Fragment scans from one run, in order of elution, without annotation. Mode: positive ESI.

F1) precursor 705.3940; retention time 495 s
strong (>30%): 365.135 585.432 586.441
medium (5-30%): 98.977 101.061 105.033 106.085 142.939 193.040 195.061 239.083 265.109 283.116 287.143 297.258 309.140 327.136 361.264 366.142 400.234 542.401 587.438 601.417 602.446 603.434 604.452 605.450 617.332 620.411 625.427 626.524 702.457 703.449
weak (<5%): 198.031 215.097 320.229

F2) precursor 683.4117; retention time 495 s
strong (>30%): 603.445 604.449
medium (5-30%): 337.107 338.102 365.136 366.142 559.417 598.497 599.486 600.496 605.451 642.944
weak (<5%): 107.083 123.115 143.011 174.144 203.131 220.142 229.148 229.865 261.090 269.253 277.173 280.091 284.115 293.172 329.317 337.303 367.142 429.260 507.365 560.423 582.476 584.485 603.217 604.295

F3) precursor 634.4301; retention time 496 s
strong (>30%): 554.460 555.462 559.429
medium (5-30%): 109.104 112.084 113.133 121.107 141.117 143.112 151.114 158.934 185.098 227.211 267.058 303.052 305.126 307.269 309.206 312.259 321.123 339.281 341.229 356.091 399.816 407.270 427.355 508.871 537.436 538.441 538.633 556.465 557.471 564.379
weak (<5%): 539.409 631.443 631.531

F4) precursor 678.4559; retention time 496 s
strong (>30%): 337.104 365.137 598.488 599.494
medium (5-30%): 338.103 366.140 367.140 581.460 600.492 603.441
weak (<5%): 110.980 117.090 133.085 183.129 198.062 199.124 200.189 209.114 216.145 237.166 252.898 272.233 290.244 299.062 299.315 300.303 364.754 364.993 374.214 399.240 424.769 469.341 496.003 582.472 601.502 615.463

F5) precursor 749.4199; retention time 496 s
strong (>30%): 365.134 629.460 630.462 647.471 648.473
medium (5-30%): 117.089 137.142 173.154 177.111 179.189 185.128 189.170 195.068 214.150 215.144 231.196 239.085 309.121 331.212 353.157 355.146 365.791 366.147 449.322 532.375 573.300 585.427 631.468 631.540 649.470 650.481 661.350 669.511 743.538 745.480 747.572

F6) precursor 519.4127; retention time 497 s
strong (>30%): 173.151 510.892 511.393 513.368
medium (5-30%): 115.113 117.095 171.119 174.154 181.081 214.156 231.190 241.195 243.178 270.723 289.240 299.253 337.098 347.276 359.268 366.275 367.238 415.805 427.276 463.184 467.807 478.317 502.414 511.896 512.390 513.874

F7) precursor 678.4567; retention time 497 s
strong (>30%): 337.106 365.135 598.486 599.487
medium (5-30%): 366.138 367.143 581.458 600.493 603.442
weak (<5%): 110.031 133.087 138.086 141.109 194.058 201.163 208.933 221.143 229.139 234.175 239.250 243.104 283.258 287.686 295.136 303.263 335.206 337.299 338.103 380.192 409.777 425.240 468.716 592.448 596.626 599.224 661.484

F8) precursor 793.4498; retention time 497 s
strong (>30%): 673.485
medium (5-30%): 133.080 184.890 222.002 224.217 239.088 283.117 292.848 298.181 301.175 310.130 311.810 321.248 337.118 364.853 365.133 366.138 396.369 426.336 427.239 457.339 481.365 482.362 513.348 637.957 674.238 674.486 675.489 689.476 691.497 692.495 693.504 694.491 705.380 706.381 791.558

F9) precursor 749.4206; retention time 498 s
strong (>30%): 629.461 749.410
medium (5-30%): 630.456 647.471 648.473
weak (<5%): 107.011 142.938 213.107 215.100 221.108 232.280 243.115 267.913 269.727 287.141 298.744 317.251 328.199 331.158 361.267 365.134 365.202 410.349 423.270 449.318 481.383 490.496 495.450 541.407 585.432 631.468 646.433 649.470 664.438 669.534 671.521

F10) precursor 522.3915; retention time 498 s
strong (>30%): 173.153 510.894 511.392 511.892 513.366 513.867 519.403 519.900 522.384
medium (5-30%): 115.111 231.193 243.174 251.182 269.716 291.204 298.745 301.222 328.265 347.277 429.279 465.337 484.372 512.886 514.378 520.408

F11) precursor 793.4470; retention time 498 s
strong (>30%): 673.486 674.495 692.503
medium (5-30%): 193.048 196.060 239.092 243.122 269.243 318.243 327.130 351.207 365.137 368.104 383.214 413.804 449.339 479.350 497.395 514.330 523.462 537.143 601.168 673.252 675.491 689.461 691.487 692.142 693.495 693.551 694.510 705.380 705.482 781.898 789.378 790.340 791.573

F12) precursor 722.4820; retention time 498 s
strong (>30%): 642.511
medium (5-30%): 175.143 193.118 203.185 245.198 286.160 323.265 338.103 365.115 381.110 382.121 385.108 447.233 481.375 625.480 626.497 626.513 627.530 643.529 644.529 647.471 673.484 702.069 720.636
weak (<5%): 645.508

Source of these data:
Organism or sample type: Homo sapiens
Acquired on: maXis
Material: skin swab
Title: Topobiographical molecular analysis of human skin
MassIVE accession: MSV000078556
